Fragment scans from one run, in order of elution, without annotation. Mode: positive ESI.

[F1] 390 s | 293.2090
126.0951	5
133.0982	6
135.1159	6
136.9261	5
143.0858	5
147.1206	7
151.0771	4
155.1263	5
169.0838	6
177.0614	7
184.0913	6
212.0781	5
213.0574	6
215.0647	7
226.0834	8
229.0911	5
236.0224	6
236.0702	7
249.7547	6
251.0681	100
252.0702	11
255.2886	5
259.2028	4
260.0994	7
263.0661	8
266.9016	4
269.0917	11
273.1827	6
274.1107	6
276.1955	5
277.0786	7
279.0874	5
290.0959	6
291.1979	5
291.2649	6
293.2063	62

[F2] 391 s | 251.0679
81.0685	22
88.0925	12
95.0881	12
97.1024	24
115.0732	12
116.0623	12
125.0557	17
128.9881	19
137.0538	12
137.1013	18
142.0758	17
151.1019	21
161.1336	26
163.0385	20
165.0687	14
173.0596	15
174.1003	16
176.0452	16
177.0521	17
189.0513	16
192.0527	12
193.0491	19
195.0637	26
196.0646	14
201.0450	16
202.0556	38
207.0855	15
207.0982	17
216.0894	24
219.0642	38
220.0726	39
232.1128	19
235.2017	26
241.0672	22
249.1140	98
251.0676	100

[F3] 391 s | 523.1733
121.0297	4
123.1219	2
168.0836	3
181.0876	5
189.0523	3
192.0764	3
193.0841	4
196.1122	6
208.1150	3
210.0882	4
221.1174	4
224.1052	3
236.1414	11
238.1256	2
243.1100	2
252.1400	2
263.1698	3
264.1383	4
265.0841	13
266.0808	3
267.0932	6
269.0529	2
269.2070	7
281.0831	8
282.1483	17
293.2065	6
335.2610	5
354.1374	4
415.0782	3
428.1068	3
436.1885	4
505.1635	9
506.1620	4
520.3503	2
521.2122	3
523.1725	100

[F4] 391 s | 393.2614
123.0784	3
138.0927	4
213.0763	3
223.0961	3
227.0287	3
258.0889	3
264.0674	4
273.0826	3
296.0491	5
307.0734	3
310.0680	3
321.1597	4
322.0023	10
324.0792	4
338.1081	4
339.1180	9
340.0122	8
347.0157	5
349.1323	5
350.1516	6
354.1386	38
355.1358	7
358.0207	3
358.1000	3
361.0878	4
363.0363	4
366.2411	3
367.6653	4
372.0344	4
373.0976	6
375.0193	3
375.1978	5
382.1161	40
383.1161	8
391.1272	4
393.2602	100

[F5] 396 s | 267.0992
85.1008	4
91.0527	5
93.0706	2
95.0863	6
113.0483	5
113.0615	6
114.0617	6
121.0257	6
122.1107	4
133.0486	6
134.0574	19
135.0618	10
136.0661	6
159.0991	6
166.0849	6
170.0971	8
182.0849	4
184.1109	5
196.1121	8
199.1102	2
203.1077	6
206.9921	4
226.1231	7
231.1500	4
233.1213	6
234.1302	4
236.1413	6
246.1210	8
248.1572	8
251.1678	5
251.1985	12
267.1016	100

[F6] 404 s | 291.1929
85.1024	4
89.0589	11
133.0460	2
133.0880	2
141.0728	1
143.0829	2
151.0966	14
152.0943	1
175.0442	2
188.0355	1
189.0608	1
196.0709	1
213.0526	1
215.1065	2
219.1034	1
221.1144	2
229.0428	1
229.0789	3
230.0803	1
231.0919	1
239.0785	1
241.0414	1
245.0804	1
248.1116	1
251.0141	1
251.0680	17
252.0647	2
254.1292	2
255.1257	1
264.1917	1
266.0661	1
267.0777	1
269.0779	5
275.0789	2
285.0481	2
291.1930	100

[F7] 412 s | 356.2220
86.0226	2
121.0651	4
134.0582	2
135.0436	95
136.0473	9
152.0700	2
194.0815	26
195.0838	3
284.0556	3
339.1089	2
354.1331	17
356.2220	100

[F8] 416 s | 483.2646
89.0589	3
130.0650	2
133.0859	2
158.0598	14
167.0739	3
181.0863	3
182.0964	6
184.0763	4
189.0549	3
196.1135	8
197.1159	2
200.1069	100
201.1105	21
243.0996	2
259.0968	2
266.1550	4
272.0547	3
273.1041	4
284.1626	2
327.2050	2
395.2102	2
467.3582	6
468.3636	3
481.1711	2
483.2639	4

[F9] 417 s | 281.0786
76.9781	5
90.9781	7
98.9926	8
99.0797	7
109.0985	5
112.9917	8
125.0226	7
131.0013	11
133.1019	6
136.0751	5
137.0571	4
137.0985	8
160.1126	7
171.1357	5
180.9520	7
184.0733	7
189.0877	4
193.0803	6
201.1179	5
206.1666	7
217.1159	9
237.1056	9
241.1109	8
248.1395	9
252.1425	6
255.0652	9
264.1341	8
279.1537	5
281.0764	100

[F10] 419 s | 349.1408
79.0537	3
81.0383	3
107.0715	3
133.0844	7
135.0110	3
147.1221	4
168.0830	2
175.0497	4
185.0653	3
185.1898	3
189.0585	7
195.1299	7
199.1454	4
205.0770	2
231.0994	7
249.0189	3
271.0768	3
274.2951	3
280.0665	7
287.0252	3
289.0729	4
303.0663	4
308.0966	7
313.0889	3
316.1079	3
317.0978	8
322.0993	3
325.0951	3
328.0838	3
329.1118	7
334.0980	4
335.0069	5
335.1609	3
335.2802	12
337.0867	3
349.1423	100

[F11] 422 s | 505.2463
83.0862	2
93.0660	2
123.1178	2
134.9611	2
155.0038	2
159.0471	2
181.0957	4
196.1117	6
201.1078	2
207.1388	3
222.0884	20
223.0875	2
229.0858	5
245.0830	2
251.0708	3
259.0934	2
263.2353	2
266.1506	9
267.1428	2
269.1279	2
281.0767	7
299.0884	3
306.1463	16
307.1576	2
325.1646	2
337.2736	43
338.2806	5
347.1814	2
347.6684	2
349.1910	2
363.2857	2
378.1091	2
397.2460	2
461.2830	3
503.3128	6
505.2470	100

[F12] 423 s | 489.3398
119.0873	1
159.0392	2
167.0752	1
172.1133	1
173.0583	1
175.0394	3
181.0895	1
189.0552	7
202.0293	1
203.0738	1
213.0571	2
217.0495	1
229.0486	2
229.0842	4
243.1050	1
244.0624	2
251.0681	8
259.0984	16
260.0977	2
265.0843	24
266.0888	2
266.1523	2
269.1132	2
270.1227	1
272.0569	3
283.1300	1
284.1408	1
313.2674	2
337.2720	2
386.1112	2
395.1134	1
446.1979	1
471.1790	5
472.1907	1
487.1597	1
489.3399	100

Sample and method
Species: Citrus sinensis
Acquired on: maXis 4G
Preparation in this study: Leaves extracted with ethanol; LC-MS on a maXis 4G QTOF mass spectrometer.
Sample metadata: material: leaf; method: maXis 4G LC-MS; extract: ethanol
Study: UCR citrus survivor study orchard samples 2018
